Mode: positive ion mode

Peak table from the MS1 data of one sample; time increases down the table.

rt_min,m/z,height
17.39,663.662,5.6e1
17.39,584.496,1.2e2
17.39,545.463,9.5e1
17.39,673.585,8.8e1
17.39,726.624,8.4e1
17.39,719.567,7.8e1
17.39,422.368,7.1e1
17.39,948.720,6.1e1
17.39,666.691,5.0e1
17.39,597.621,5.0e1
17.39,412.381,4.3e1
17.39,352.300,4.3e1
17.40,469.406,1.2e2
17.40,568.580,1.1e2
17.40,610.624,1.0e2
17.40,627.534,1.0e2
17.40,411.356,8.7e1
17.40,674.645,8.7e1
17.40,423.354,8.6e1
17.40,555.458,8.4e1
17.40,596.508,8.0e1
17.40,447.366,7.8e1
17.40,539.425,5.1e1
17.40,367.320,4.9e1
17.41,686.598,1.0e2
17.41,553.551,8.2e1
17.41,692.701,5.9e1
17.41,918.724,4.9e1
17.41,555.567,4.3e1
17.41,472.381,3.6e1
17.42,565.529,1.2e2
17.42,585.487,1.2e2
17.42,904.703,1.1e2
17.42,630.582,1.0e2
17.42,526.536,9.3e1
17.42,395.337,7.6e1
17.42,460.364,6.9e1
17.42,788.607,6.1e1
17.42,102.089,6.0e1
17.42,385.292,4.6e1
17.42,195.124,4.3e1
17.42,718.722,4.1e1
17.43,557.464,1.2e2
17.43,596.605,1.2e2
17.43,633.578,1.1e2
17.43,513.413,1.0e2
17.43,467.418,9.6e1
17.43,865.624,9.4e1
17.43,478.424,8.6e1
17.43,490.421,8.6e1
17.43,425.380,8.5e1
17.43,610.523,7.9e1
17.43,861.665,7.3e1
17.43,909.670,7.0e1
17.43,338.342,5.5e1
17.43,866.643,5.5e1
17.43,874.688,5.1e1
17.43,741.606,4.8e1
17.43,103.957,3.5e1
17.44,648.622,1.2e2
17.44,507.452,1.2e2
17.44,642.569,1.2e2
17.44,459.351,1.1e2
17.44,492.443,1.0e2
17.44,619.572,9.4e1
17.44,407.336,9.0e1
17.44,559.494,8.9e1
17.44,772.241,8.8e1
17.44,511.492,8.0e1
17.44,693.498,7.1e1
17.44,435.360,6.5e1
17.44,664.474,5.8e1
17.44,457.356,5.8e1
17.44,630.486,5.6e1
17.44,733.574,5.2e1
17.44,674.504,4.7e1
17.44,611.187,4.3e1
17.44,418.330,3.6e1
17.44,720.724,3.1e1
17.45,636.639,1.2e2
17.45,473.370,1.2e2
17.45,599.511,9.9e1
17.45,558.483,9.4e1
17.45,716.564,9.4e1
17.45,501.405,8.4e1
17.45,688.670,8.0e1
17.45,488.398,7.9e1
17.45,707.520,6.6e1
17.45,474.382,6.6e1
17.45,677.644,6.0e1
17.45,834.641,4.7e1
17.45,434.367,4.6e1
17.45,821.602,1.2e2
17.45,494.449,1.1e2
17.45,626.567,1.1e2
17.45,657.562,8.7e1
17.45,397.342,8.6e1
17.45,421.350,7.6e1
17.45,436.380,6.9e1
17.45,830.663,5.1e1
